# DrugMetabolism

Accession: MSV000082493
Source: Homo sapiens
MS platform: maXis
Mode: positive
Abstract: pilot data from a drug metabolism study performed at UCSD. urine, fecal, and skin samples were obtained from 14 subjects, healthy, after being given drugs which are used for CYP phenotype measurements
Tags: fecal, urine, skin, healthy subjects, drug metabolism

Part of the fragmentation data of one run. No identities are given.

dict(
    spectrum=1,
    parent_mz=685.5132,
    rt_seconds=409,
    masses=[117.088, 175.131, 108.083, 214.157, 173.152, 137.102, 233.167, 99.076, 291.219, 115.111, 231.192, 185.134, 195.147, 173.118, 115.075, 309.226, 87.041, 243.176],
    heights=[100, 76, 69, 43, 37, 32, 27, 25, 23, 23, 23, 23, 21, 20, 19, 19, 16, 16]
)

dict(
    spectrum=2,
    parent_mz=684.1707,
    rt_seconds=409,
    masses=[117.089, 175.133, 233.174, 137.104, 108.082, 366.141, 99.076, 166.127, 367.146, 681.556, 115.107, 338.112, 291.217, 365.132, 682.566, 101.090, 173.150, 214.154],
    heights=[100, 84, 78, 69, 66, 55, 54, 53, 39, 35, 33, 30, 29, 29, 29, 26, 22, 21]
)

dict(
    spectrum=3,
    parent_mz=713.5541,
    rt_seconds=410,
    masses=[713.552, 711.477, 115.071, 99.075, 710.468, 710.808, 365.138, 679.462, 711.575, 233.172, 710.135, 621.413, 157.124, 563.380, 215.159, 249.168, 505.339, 710.508],
    heights=[100, 9, 8, 7, 7, 7, 7, 7, 6, 6, 5, 4, 4, 4, 4, 4, 3, 3]
)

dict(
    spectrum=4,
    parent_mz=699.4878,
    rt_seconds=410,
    masses=[699.490, 389.249, 563.375, 247.832, 679.470, 173.153, 409.769, 306.200, 351.220, 447.295, 438.287, 696.509, 400.264, 467.304, 157.119, 696.553, 213.114, 410.780],
    heights=[100, 18, 16, 15, 15, 14, 14, 13, 13, 12, 11, 11, 11, 11, 11, 11, 11, 11]
)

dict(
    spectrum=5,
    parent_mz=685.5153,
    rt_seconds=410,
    masses=[117.089, 175.132, 233.175, 214.157, 101.093, 223.062, 115.109, 173.152, 243.175, 99.077, 682.571, 108.084, 115.074, 371.241, 367.271, 309.278, 137.105, 668.080],
    heights=[100, 60, 47, 43, 33, 33, 32, 28, 28, 26, 24, 23, 17, 15, 14, 14, 13, 13]
)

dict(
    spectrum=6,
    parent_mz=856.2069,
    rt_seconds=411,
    masses=[856.206, 373.099, 357.070, 356.070, 355.071, 371.104, 299.060, 372.103, 301.062, 446.118, 430.091, 361.023, 445.117, 374.101, 447.118, 359.031, 429.090, 285.008],
    heights=[100, 46, 39, 38, 35, 32, 32, 27, 17, 17, 16, 16, 16, 15, 13, 13, 12, 11]
)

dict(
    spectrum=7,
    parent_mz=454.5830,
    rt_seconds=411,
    masses=[223.065, 225.043, 137.008, 149.055, 299.061, 226.039, 152.999, 227.018, 224.060, 327.160, 257.083, 125.093, 91.056, 171.010, 285.009, 323.943, 435.243, 428.939],
    heights=[100, 94, 24, 20, 19, 19, 19, 18, 16, 15, 14, 14, 14, 12, 11, 11, 11, 10]
)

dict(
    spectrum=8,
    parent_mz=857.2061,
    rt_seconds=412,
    masses=[855.207, 857.206, 373.098, 357.070, 358.066, 356.074, 355.071, 299.065, 371.102, 372.103, 374.105, 447.119, 449.118, 301.055, 446.123, 362.033, 432.091, 375.099],
    heights=[100, 66, 16, 12, 11, 10, 10, 9, 8, 8, 7, 7, 7, 7, 6, 6, 5, 5]
)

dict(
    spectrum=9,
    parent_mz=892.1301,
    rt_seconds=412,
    masses=[355.070, 371.101, 429.089, 445.120, 244.166, 356.070, 299.064, 359.030, 239.095, 430.090, 273.184, 373.082, 223.062, 302.208, 503.108, 888.106, 175.131, 233.176],
    heights=[100, 71, 34, 34, 27, 27, 24, 23, 21, 21, 21, 18, 17, 17, 16, 16, 15, 15]
)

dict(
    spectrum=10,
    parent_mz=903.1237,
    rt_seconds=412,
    masses=[903.123, 901.611, 900.150, 900.653, 901.154, 505.340, 679.455, 207.015, 899.655, 737.490, 621.426, 186.119, 899.609, 899.996, 177.119, 216.110, 681.445, 900.848],
    heights=[100, 38, 15, 10, 8, 6, 4, 4, 4, 4, 3, 3, 3, 3, 3, 3, 3, 3]
)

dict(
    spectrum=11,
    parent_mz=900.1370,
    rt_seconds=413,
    masses=[900.141, 175.131, 563.368, 273.187, 233.175, 389.267, 372.100, 117.086, 244.169, 431.082, 356.078, 622.416, 680.453, 418.302, 256.171, 169.067, 621.382, 660.492],
    heights=[100, 50, 47, 41, 38, 34, 33, 32, 31, 29, 28, 27, 25, 25, 24, 23, 23, 23]
)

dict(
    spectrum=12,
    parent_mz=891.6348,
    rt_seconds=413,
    masses=[888.099, 887.595, 302.211, 175.132, 355.068, 215.141, 157.121, 186.120, 244.169, 888.606, 429.091, 621.423, 117.089, 795.543, 273.186, 331.231, 430.089, 889.105],
    heights=[100, 90, 76, 75, 74, 71, 68, 65, 65, 63, 56, 56, 54, 48, 44, 43, 42, 41]
)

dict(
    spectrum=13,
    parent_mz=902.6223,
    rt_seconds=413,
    masses=[902.626, 900.648, 900.145, 117.089, 737.503, 505.343, 738.501, 563.371, 853.590, 175.130, 186.116, 215.142, 244.165, 899.646, 447.296, 866.490, 157.119, 900.400],
    heights=[100, 15, 11, 4, 4, 4, 3, 3, 3, 3, 3, 3, 2, 2, 2, 2, 2, 2]
)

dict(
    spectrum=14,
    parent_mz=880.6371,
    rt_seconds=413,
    masses=[175.131, 233.175, 117.088, 291.218, 204.156, 157.124, 166.126, 99.077, 217.103, 262.194, 108.083, 367.270, 115.073, 101.091, 483.357, 293.207, 159.137, 300.222],
    heights=[100, 94, 92, 71, 63, 46, 41, 40, 38, 35, 34, 34, 31, 28, 22, 21, 20, 19]
)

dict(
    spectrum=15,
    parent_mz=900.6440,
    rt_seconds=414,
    masses=[900.646, 899.132, 898.179, 157.120, 447.292, 101.092, 563.374, 445.286, 621.410, 737.492, 186.129, 117.086, 448.295, 244.163, 503.329, 215.159, 206.143, 892.150],
    heights=[100, 35, 33, 30, 27, 26, 26, 24, 24, 24, 23, 22, 22, 22, 21, 21, 20, 19]
)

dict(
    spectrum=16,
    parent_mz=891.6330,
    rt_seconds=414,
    masses=[273.187, 888.105, 117.088, 887.599, 175.133, 186.124, 244.166, 302.210, 215.143, 389.253, 157.120, 888.602, 389.774, 679.458, 115.072, 621.423, 447.302, 737.508],
    heights=[100, 85, 78, 66, 64, 63, 63, 61, 50, 49, 45, 42, 40, 39, 36, 36, 36, 33]
)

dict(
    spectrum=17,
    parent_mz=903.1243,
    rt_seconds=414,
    masses=[903.125, 901.612, 900.142, 900.648, 901.153, 796.549, 447.293, 679.450, 621.417, 244.164, 563.377, 853.583, 899.634, 389.245, 233.179, 737.497, 175.130, 302.214],
    heights=[100, 20, 12, 9, 5, 3, 3, 3, 3, 3, 3, 2, 2, 2, 2, 2, 2, 2]
)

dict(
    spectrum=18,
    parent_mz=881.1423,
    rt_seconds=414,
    masses=[175.131, 233.174, 117.088, 204.155, 262.196, 291.219, 157.121, 137.104, 166.124, 108.081, 101.091, 224.167, 115.074, 349.260, 159.137, 407.287, 367.267, 176.132],
    heights=[100, 89, 78, 63, 63, 62, 58, 56, 47, 40, 36, 29, 27, 26, 25, 25, 24, 20]
)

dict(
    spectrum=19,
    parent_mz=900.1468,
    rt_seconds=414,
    masses=[900.140, 186.123, 679.465, 244.163, 737.498, 157.118, 264.193, 503.326, 389.248, 447.287, 445.284, 892.129, 215.147, 233.177, 235.156, 564.381, 272.171, 313.197],
    heights=[100, 45, 29, 28, 26, 23, 23, 20, 20, 18, 15, 15, 14, 14, 14, 14, 13, 13]
)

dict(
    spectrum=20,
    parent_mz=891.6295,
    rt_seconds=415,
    masses=[273.187, 186.122, 175.131, 888.104, 215.147, 244.165, 233.174, 563.378, 888.603, 679.456, 621.418, 302.208, 887.599, 117.088, 360.249, 331.227, 795.542, 157.120],
    heights=[100, 63, 56, 47, 45, 44, 39, 36, 36, 35, 34, 34, 34, 33, 29, 28, 26, 25]
)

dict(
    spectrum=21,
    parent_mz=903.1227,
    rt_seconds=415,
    masses=[903.125, 900.644, 900.145, 901.616, 901.143, 621.421, 899.639, 679.459, 505.336, 233.177, 244.167, 331.232, 206.144, 899.688, 389.253, 175.134, 215.146, 302.207],
    heights=[100, 14, 13, 12, 6, 2, 2, 2, 2, 2, 2, 1, 1, 1, 1, 1, 1, 1]
)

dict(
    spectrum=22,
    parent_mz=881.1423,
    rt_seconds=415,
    masses=[175.130, 233.175, 157.121, 262.197, 291.215, 117.089, 115.071, 99.076, 101.092, 349.257, 137.106, 166.129, 108.082, 195.149, 204.152, 407.299, 217.100, 349.760],
    heights=[100, 94, 45, 42, 41, 39, 36, 32, 31, 24, 23, 23, 18, 18, 17, 17, 16, 13]
)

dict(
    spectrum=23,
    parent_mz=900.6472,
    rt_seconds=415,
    masses=[900.647, 186.122, 175.132, 621.411, 505.340, 795.539, 679.457, 233.172, 157.118, 244.166, 215.146, 291.219, 897.660, 563.372, 273.194, 99.076, 898.665, 157.094],
    heights=[100, 44, 38, 32, 28, 27, 24, 24, 21, 20, 19, 17, 17, 17, 17, 16, 16, 16]
)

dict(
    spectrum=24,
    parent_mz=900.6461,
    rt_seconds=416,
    masses=[900.651, 244.165, 117.087, 898.670, 737.502, 175.133, 679.467, 331.228, 447.292, 795.550, 233.172, 619.403, 186.125, 897.654, 853.581, 680.464, 514.869, 563.381],
    heights=[100, 21, 20, 17, 15, 14, 12, 12, 11, 11, 11, 10, 10, 10, 9, 9, 9, 9]
)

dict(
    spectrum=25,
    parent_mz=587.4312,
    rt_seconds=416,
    masses=[108.082, 117.089, 175.131, 558.017, 87.040, 166.126, 115.072, 137.102, 233.177, 425.312, 204.156, 231.165, 475.995, 263.234, 79.066, 138.052, 521.423, 127.107],
    heights=[100, 95, 62, 60, 50, 33, 28, 22, 21, 18, 14, 13, 12, 12, 12, 12, 12, 10]
)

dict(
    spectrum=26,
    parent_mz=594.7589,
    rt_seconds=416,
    masses=[433.300, 117.089, 137.104, 108.082, 563.376, 434.297, 591.429, 267.086, 435.297, 447.288, 99.078, 157.121, 224.167, 101.089, 579.374, 175.132, 223.066, 327.335],
    heights=[100, 62, 44, 44, 36, 35, 27, 23, 18, 18, 18, 18, 17, 16, 16, 16, 14, 14]
)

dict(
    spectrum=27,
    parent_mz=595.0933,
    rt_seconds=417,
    masses=[433.296, 137.105, 117.087, 175.130, 195.802, 434.309, 87.040, 166.126, 233.178, 215.148, 108.083, 176.791, 224.163, 196.137, 447.292, 245.171, 302.221, 206.142],
    heights=[100, 72, 68, 36, 31, 31, 30, 25, 25, 23, 21, 18, 16, 15, 15, 13, 13, 12]
)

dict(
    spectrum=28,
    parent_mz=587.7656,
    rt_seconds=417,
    masses=[586.047, 108.082, 137.104, 175.130, 558.019, 117.089, 233.175, 195.144, 291.213, 99.079, 173.113, 204.152, 367.266, 115.071, 234.179, 413.372, 559.015, 87.038],
    heights=[100, 96, 63, 53, 41, 40, 32, 32, 25, 21, 20, 20, 17, 17, 16, 13, 13, 12]
)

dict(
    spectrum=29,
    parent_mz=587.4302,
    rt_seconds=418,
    masses=[117.089, 175.131, 108.084, 137.104, 233.173, 99.076, 166.126, 115.070, 558.012, 291.223, 87.039, 195.150, 483.350, 101.092, 262.195, 157.122, 176.130, 173.118],
    heights=[100, 83, 69, 55, 42, 30, 24, 17, 16, 14, 11, 11, 11, 10, 10, 9, 8, 7]
)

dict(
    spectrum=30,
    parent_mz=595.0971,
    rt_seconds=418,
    masses=[433.299, 108.084, 137.102, 117.088, 166.124, 434.305, 196.138, 195.148, 435.296, 299.061, 87.038, 233.175, 215.144, 99.079, 195.799, 157.122, 185.118, 355.069],
    heights=[100, 75, 55, 42, 39, 39, 32, 32, 30, 30, 28, 26, 26, 24, 24, 23, 21, 18]
)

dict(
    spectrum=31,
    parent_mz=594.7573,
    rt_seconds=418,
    masses=[433.302, 215.147, 137.105, 108.083, 233.177, 434.297, 175.132, 81.026, 166.124, 117.086, 157.121, 195.146, 579.381, 435.299, 505.331, 389.257, 273.187, 244.162],
    heights=[100, 42, 42, 40, 39, 37, 32, 25, 23, 23, 21, 21, 20, 18, 17, 17, 15, 15]
)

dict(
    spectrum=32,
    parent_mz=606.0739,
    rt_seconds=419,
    masses=[603.484, 365.134, 213.119, 193.771, 602.491, 227.203, 290.160, 87.038, 195.103, 551.329, 261.108, 157.121, 438.281, 108.085, 310.323, 410.288, 99.077, 231.801],
    heights=[100, 74, 69, 58, 54, 52, 50, 42, 36, 35, 33, 32, 31, 31, 31, 30, 28, 27]
)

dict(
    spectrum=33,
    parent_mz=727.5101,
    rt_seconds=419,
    masses=[727.509, 725.591, 725.522, 725.023, 173.152, 685.439, 725.495, 631.331, 185.125, 301.211, 724.474, 663.489, 174.076, 309.277, 661.503, 725.818, 187.108, 725.650],
    heights=[100, 12, 10, 9, 7, 7, 7, 5, 5, 5, 5, 4, 4, 4, 4, 4, 3, 3]
)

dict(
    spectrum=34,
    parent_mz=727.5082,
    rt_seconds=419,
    masses=[727.510, 725.590, 309.285, 725.026, 233.176, 724.829, 685.425, 272.703, 686.432, 725.833, 725.507, 666.472, 607.409, 707.740, 725.384, 512.790, 616.850, 720.120],
    heights=[100, 22, 11, 10, 9, 8, 8, 7, 6, 6, 5, 5, 5, 5, 5, 4, 4, 4]
)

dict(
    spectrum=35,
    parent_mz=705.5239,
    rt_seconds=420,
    masses=[365.136, 175.133, 117.087, 366.139, 233.170, 173.147, 115.075, 273.185, 292.219, 378.229, 99.076, 115.109, 283.256, 157.122, 705.529, 194.109, 195.150, 227.198],
    heights=[100, 26, 21, 20, 13, 13, 11, 9, 8, 8, 7, 7, 7, 7, 6, 6, 6, 6]
)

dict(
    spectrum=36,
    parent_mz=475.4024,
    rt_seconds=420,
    masses=[475.402, 171.011, 239.111, 391.304, 224.119, 155.021, 473.345, 153.003, 181.124, 229.066, 298.969, 240.110, 419.184, 172.015, 133.969, 223.119, 249.265, 309.281],
    heights=[100, 37, 24, 16, 13, 13, 11, 9, 8, 8, 8, 7, 7, 7, 6, 6, 6, 6]
)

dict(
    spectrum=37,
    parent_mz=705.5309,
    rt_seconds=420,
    masses=[365.134, 117.088, 115.109, 173.153, 366.148, 175.131, 233.178, 337.109, 291.221, 367.147, 331.215, 231.114, 153.075, 115.074, 365.736, 366.112, 204.156, 283.293],
    heights=[100, 28, 17, 13, 12, 9, 8, 8, 7, 7, 6, 6, 5, 5, 5, 5, 4, 4]
)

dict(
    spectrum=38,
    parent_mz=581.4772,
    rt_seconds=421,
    masses=[581.476, 578.667, 411.364, 579.491, 579.396, 101.055, 510.303, 564.520, 450.311, 511.253, 332.994, 533.662, 558.019, 517.968, 496.283, 173.122, 281.244, 442.351],
    heights=[100, 18, 9, 5, 5, 5, 4, 4, 4, 4, 4, 4, 4, 3, 3, 3, 3, 3]
)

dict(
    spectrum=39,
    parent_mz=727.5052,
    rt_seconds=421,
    masses=[727.507, 725.026, 725.497, 725.541, 725.602, 337.100, 725.839, 309.274, 685.422, 725.161, 505.337, 233.174, 272.205, 723.538, 506.395, 206.143, 115.107, 725.382],
    heights=[100, 14, 11, 11, 10, 8, 8, 6, 6, 6, 4, 4, 4, 4, 3, 3, 3, 3]
)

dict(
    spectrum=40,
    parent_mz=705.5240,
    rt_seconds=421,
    masses=[365.137, 117.089, 115.109, 175.133, 233.173, 173.151, 115.075, 366.139, 108.081, 313.203, 291.218, 367.135, 77.057, 283.256, 99.079, 703.618, 173.118, 551.503],
    heights=[100, 30, 17, 15, 15, 12, 12, 11, 8, 5, 5, 5, 5, 5, 4, 4, 4, 4]
)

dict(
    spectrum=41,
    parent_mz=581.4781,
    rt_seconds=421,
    masses=[581.478, 579.389, 578.659, 411.365, 337.101, 579.470, 307.226, 99.076, 558.028, 579.673, 410.166, 495.253, 243.006, 579.347, 431.798, 412.361, 315.105, 515.240],
    heights=[100, 13, 12, 9, 7, 7, 6, 6, 6, 6, 6, 5, 4, 4, 4, 4, 4, 4]
)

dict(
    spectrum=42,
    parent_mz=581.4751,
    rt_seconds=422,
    masses=[581.479, 578.658, 411.363, 412.360, 579.669, 578.391, 264.991, 326.081, 529.179, 411.160, 341.118, 446.295, 561.222, 579.410, 579.512, 273.006, 579.555, 239.127],
    heights=[100, 24, 22, 12, 11, 7, 7, 7, 7, 7, 6, 6, 6, 6, 6, 6, 6, 5]
)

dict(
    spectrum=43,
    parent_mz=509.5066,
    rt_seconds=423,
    masses=[509.508, 282.281, 254.247, 299.306, 253.264, 271.271, 327.343, 83.082, 281.297, 226.218, 173.075, 381.800, 283.285, 506.861, 370.236, 483.950, 507.483, 331.105],
    heights=[100, 73, 54, 39, 26, 23, 16, 15, 14, 13, 12, 10, 10, 9, 9, 8, 8, 8]
)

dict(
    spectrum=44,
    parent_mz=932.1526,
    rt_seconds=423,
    masses=[932.140, 930.636, 233.175, 929.656, 930.157, 930.240, 311.018, 929.215, 206.141, 117.087, 929.148, 622.427, 101.100, 551.327, 342.211, 360.958, 398.280, 243.168],
    heights=[100, 86, 30, 29, 25, 25, 20, 18, 17, 16, 15, 14, 12, 12, 12, 12, 12, 11]
)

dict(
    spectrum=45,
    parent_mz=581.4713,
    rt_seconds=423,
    masses=[581.477, 578.659, 411.368, 495.266, 563.527, 217.106, 578.393, 579.164, 341.319, 283.285, 376.041, 364.115, 558.023, 441.346, 579.664, 325.076, 270.993, 278.151],
    heights=[100, 25, 18, 13, 11, 8, 8, 8, 8, 8, 8, 7, 7, 7, 7, 6, 6, 6]
)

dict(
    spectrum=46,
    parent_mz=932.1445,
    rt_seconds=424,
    masses=[932.141, 930.630, 930.202, 929.230, 929.174, 853.589, 215.129, 929.658, 447.305, 928.672, 233.185, 157.102, 928.622, 390.253, 103.075, 160.137, 334.838, 357.049],
    heights=[100, 46, 32, 21, 16, 11, 10, 10, 10, 9, 9, 8, 8, 7, 7, 7, 7, 7]
)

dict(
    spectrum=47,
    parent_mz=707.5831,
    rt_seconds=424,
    masses=[365.137, 707.579, 366.142, 115.108, 117.088, 175.135, 367.185, 233.170, 338.110, 99.077, 264.180, 704.612, 389.250, 425.317, 290.746, 271.151, 447.289, 186.125],
    heights=[100, 53, 22, 13, 13, 9, 9, 8, 8, 6, 6, 5, 5, 5, 5, 4, 4, 4]
)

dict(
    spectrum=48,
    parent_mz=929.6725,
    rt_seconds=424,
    masses=[373.106, 355.074, 929.665, 447.117, 431.087, 592.421, 505.336, 371.108, 225.050, 349.257, 430.089, 925.415, 233.173, 372.103, 299.069, 395.273, 356.070, 137.107],
    heights=[100, 75, 69, 59, 49, 45, 44, 43, 42, 41, 36, 36, 33, 33, 31, 31, 30, 29]
)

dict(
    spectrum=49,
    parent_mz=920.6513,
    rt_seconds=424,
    masses=[916.620, 917.125, 917.631, 371.096, 621.418, 429.089, 233.175, 302.208, 918.119, 445.123, 244.165, 360.254, 917.683, 301.202, 355.063, 359.025, 299.062, 186.127],
    heights=[100, 80, 77, 51, 40, 38, 36, 36, 30, 29, 28, 27, 27, 26, 25, 24, 24, 22]
)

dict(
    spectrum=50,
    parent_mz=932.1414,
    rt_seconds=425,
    masses=[932.142, 930.635, 930.179, 929.651, 930.220, 929.174, 273.186, 389.260, 117.087, 456.794, 737.513, 911.595, 476.316, 548.472, 620.379, 930.543, 373.093, 861.253],
    heights=[100, 26, 13, 10, 8, 7, 7, 7, 5, 4, 4, 4, 4, 4, 3, 3, 3, 3]
)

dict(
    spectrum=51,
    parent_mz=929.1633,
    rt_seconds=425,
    masses=[355.069, 929.163, 371.099, 175.129, 445.119, 429.087, 446.119, 927.178, 356.072, 359.030, 927.269, 373.097, 431.083, 448.117, 225.038, 99.078, 505.349, 361.026],
    heights=[100, 85, 76, 58, 53, 52, 43, 41, 40, 40, 40, 36, 32, 32, 31, 31, 31, 30]
)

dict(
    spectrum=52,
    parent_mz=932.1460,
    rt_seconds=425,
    masses=[932.148, 930.635, 929.168, 929.660, 930.159, 930.234, 680.470, 87.037, 273.211, 853.597, 928.639, 389.263, 920.671, 273.187, 679.465, 244.167, 233.171, 373.105],
    heights=[100, 25, 17, 15, 7, 4, 3, 3, 3, 3, 3, 3, 3, 3, 3, 3, 2, 2]
)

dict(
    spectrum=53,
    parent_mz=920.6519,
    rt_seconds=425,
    masses=[917.121, 917.622, 916.610, 371.106, 505.352, 621.407, 186.122, 99.073, 273.187, 677.451, 159.137, 355.067, 563.377, 101.094, 372.097, 157.117, 302.210, 679.467],
    heights=[100, 67, 58, 36, 28, 28, 26, 25, 25, 25, 22, 22, 22, 21, 20, 20, 19, 19]
)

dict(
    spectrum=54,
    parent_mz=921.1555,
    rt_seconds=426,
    masses=[917.616, 215.147, 371.101, 273.186, 101.092, 917.124, 737.507, 117.089, 186.122, 355.068, 331.230, 175.133, 563.376, 621.428, 505.327, 206.140, 445.120, 302.208],
    heights=[100, 99, 87, 68, 66, 61, 59, 58, 56, 54, 52, 50, 48, 46, 46, 45, 44, 44]
)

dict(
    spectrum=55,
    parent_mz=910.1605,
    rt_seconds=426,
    masses=[233.174, 175.135, 117.087, 115.072, 291.218, 101.091, 262.196, 157.117, 483.353, 195.147, 204.159, 159.136, 541.394, 99.078, 137.102, 425.334, 320.234, 563.377],
    heights=[100, 88, 81, 77, 52, 43, 37, 37, 28, 27, 26, 21, 20, 20, 17, 16, 15, 15]
)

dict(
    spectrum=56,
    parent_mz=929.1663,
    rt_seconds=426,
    masses=[929.160, 373.099, 299.056, 563.374, 186.125, 357.068, 371.101, 331.226, 445.115, 446.120, 431.091, 447.117, 355.070, 430.092, 926.268, 476.832, 926.674, 372.107],
    heights=[100, 56, 51, 39, 39, 37, 35, 33, 31, 29, 27, 25, 23, 23, 23, 23, 22, 21]
)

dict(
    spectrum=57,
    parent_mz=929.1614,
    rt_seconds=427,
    masses=[929.167, 371.099, 355.069, 679.464, 795.546, 926.697, 372.102, 429.085, 299.062, 505.332, 99.073, 373.104, 445.116, 117.086, 159.139, 273.187, 244.170, 448.112],
    heights=[100, 52, 41, 37, 35, 28, 26, 23, 22, 22, 19, 19, 18, 18, 18, 18, 17, 17]
)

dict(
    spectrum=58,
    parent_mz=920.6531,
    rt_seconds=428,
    masses=[244.166, 273.184, 917.125, 215.142, 302.212, 117.086, 186.123, 175.131, 389.272, 233.176, 101.091, 371.103, 206.139, 679.456, 235.163, 157.120, 563.377, 621.417],
    heights=[100, 88, 67, 61, 58, 52, 51, 51, 47, 46, 40, 39, 36, 33, 32, 30, 29, 29]
)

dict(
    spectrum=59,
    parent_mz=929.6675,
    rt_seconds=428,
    masses=[929.672, 186.128, 371.105, 737.503, 356.070, 679.466, 926.700, 373.101, 927.194, 157.116, 355.071, 359.022, 299.057, 389.251, 621.422, 431.095, 447.307, 476.343],
    heights=[100, 36, 36, 34, 31, 31, 27, 26, 24, 23, 22, 22, 21, 21, 19, 16, 15, 15]
)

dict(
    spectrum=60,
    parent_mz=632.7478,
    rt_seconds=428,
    masses=[629.090, 629.428, 632.741, 629.765, 630.108, 249.060, 563.377, 628.760, 447.294, 215.142, 597.318, 630.501, 505.330, 117.086, 483.232, 365.143, 251.054, 373.752],
    heights=[100, 63, 46, 24, 19, 18, 18, 18, 15, 14, 14, 14, 13, 13, 13, 11, 10, 10]
)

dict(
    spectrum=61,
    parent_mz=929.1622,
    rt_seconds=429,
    masses=[929.169, 371.103, 372.105, 355.067, 621.420, 795.540, 926.676, 927.192, 927.297, 356.067, 853.589, 115.073, 157.123, 737.503, 273.187, 563.364, 911.629, 679.451],
    heights=[100, 43, 30, 30, 26, 24, 21, 20, 16, 16, 16, 14, 13, 13, 13, 13, 13, 13]
)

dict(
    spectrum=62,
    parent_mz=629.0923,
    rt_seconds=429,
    masses=[629.093, 232.115, 290.155, 117.089, 203.091, 627.428, 621.406, 193.766, 115.072, 215.146, 331.209, 502.297, 505.335, 357.703, 213.125, 157.101, 99.077, 522.766],
    heights=[100, 22, 20, 16, 14, 9, 9, 9, 8, 8, 8, 8, 7, 7, 7, 7, 7, 7]
)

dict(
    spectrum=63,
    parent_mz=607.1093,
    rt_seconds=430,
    masses=[175.131, 117.088, 137.104, 233.175, 108.082, 529.406, 138.054, 276.194, 157.120, 115.072, 166.126, 349.265, 87.041, 604.480, 120.041, 367.268, 99.078, 605.414],
    heights=[100, 71, 66, 60, 58, 35, 32, 29, 22, 21, 20, 17, 17, 16, 16, 15, 13, 13]
)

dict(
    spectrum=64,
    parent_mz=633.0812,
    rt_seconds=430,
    masses=[633.074, 629.423, 629.764, 101.092, 365.144, 621.413, 319.184, 630.087, 563.388, 348.189, 233.182, 174.068, 448.298, 273.175, 539.276, 175.129, 99.078, 232.112],
    heights=[100, 61, 57, 37, 35, 29, 28, 26, 22, 21, 21, 20, 20, 19, 19, 19, 18, 16]
)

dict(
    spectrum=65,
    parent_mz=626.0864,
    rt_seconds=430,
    masses=[623.031, 624.035, 622.027, 541.006, 477.989, 623.521, 540.010],
    heights=[100, 16, 16, 3, 1, 1, 1]
)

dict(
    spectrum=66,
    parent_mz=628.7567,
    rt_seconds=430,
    masses=[628.761, 232.111, 99.076, 174.071, 415.240, 175.131, 203.096, 204.095, 194.104, 329.175, 621.418, 157.118, 357.203, 213.122, 213.782, 625.503, 319.172, 267.180],
    heights=[100, 16, 15, 14, 14, 14, 13, 11, 11, 11, 11, 10, 10, 10, 10, 10, 9, 9]
)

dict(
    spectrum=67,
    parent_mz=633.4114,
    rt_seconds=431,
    masses=[633.415, 186.124, 289.153, 283.263, 630.080, 629.765, 261.135, 505.330, 630.435, 305.113, 213.121, 81.028, 157.107, 319.184, 337.120, 563.373, 231.799, 612.315],
    heights=[100, 34, 30, 29, 28, 28, 27, 27, 24, 23, 22, 22, 20, 20, 19, 19, 17, 16]
)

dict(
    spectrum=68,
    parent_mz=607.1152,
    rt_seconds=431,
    masses=[138.052, 108.082, 117.089, 175.132, 529.412, 233.175, 166.127, 137.106, 276.201, 157.124, 604.489, 204.154, 277.201, 118.090, 139.049, 605.415, 195.151, 135.096],
    heights=[100, 73, 67, 59, 45, 42, 40, 36, 23, 23, 21, 17, 17, 16, 15, 14, 13, 13]
)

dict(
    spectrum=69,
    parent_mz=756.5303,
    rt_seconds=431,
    masses=[756.530, 754.053, 753.618, 754.564, 185.128, 344.927, 754.522, 101.095, 272.203, 754.610, 300.166, 232.112, 344.897, 511.079, 583.398, 720.431, 175.131, 233.129],
    heights=[100, 29, 14, 12, 12, 11, 11, 10, 10, 9, 8, 8, 8, 8, 7, 7, 7, 7]
)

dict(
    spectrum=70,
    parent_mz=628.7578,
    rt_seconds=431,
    masses=[628.762, 203.088, 193.772, 261.134, 87.039, 174.071, 447.293, 117.087, 232.112, 386.226, 563.372, 387.723, 585.009, 380.250, 99.071, 358.201, 625.037, 175.131],
    heights=[100, 19, 17, 16, 16, 14, 13, 12, 12, 11, 11, 10, 10, 10, 9, 9, 9, 8]
)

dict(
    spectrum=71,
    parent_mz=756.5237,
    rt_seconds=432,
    masses=[756.530, 754.051, 314.250, 273.195, 467.304, 754.522, 81.068, 371.248, 81.025, 99.038, 443.186, 525.891, 741.869, 337.237, 725.838, 753.572, 415.243, 495.295],
    heights=[100, 13, 6, 6, 5, 5, 5, 5, 4, 4, 4, 4, 4, 4, 4, 4, 4, 4]
)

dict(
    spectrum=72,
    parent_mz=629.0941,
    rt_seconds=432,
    masses=[629.094, 117.090, 175.089, 319.183, 175.129, 328.181, 157.121, 203.094, 108.080, 429.283, 563.383, 357.221, 358.201, 141.161, 213.783, 539.272, 290.148, 597.315],
    heights=[100, 19, 16, 15, 14, 14, 13, 12, 12, 11, 10, 10, 10, 9, 9, 9, 9, 8]
)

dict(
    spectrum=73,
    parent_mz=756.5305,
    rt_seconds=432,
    masses=[756.533, 754.549, 679.446, 754.048, 539.269, 743.462, 497.333, 754.519, 173.149, 753.602, 262.253, 186.130, 215.163, 291.187, 513.802, 692.027, 526.359, 739.745],
    heights=[100, 8, 8, 8, 7, 7, 7, 7, 6, 6, 6, 6, 5, 5, 5, 5, 5, 5]
)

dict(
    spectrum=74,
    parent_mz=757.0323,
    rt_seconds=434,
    masses=[757.027, 754.552, 754.051, 223.071, 173.154, 301.218, 438.284, 754.595, 496.836, 753.594, 306.202, 505.350, 214.153, 231.195, 740.784, 267.182, 363.220, 565.525],
    heights=[100, 15, 11, 9, 9, 8, 8, 7, 6, 6, 6, 6, 5, 5, 5, 5, 5, 5]
)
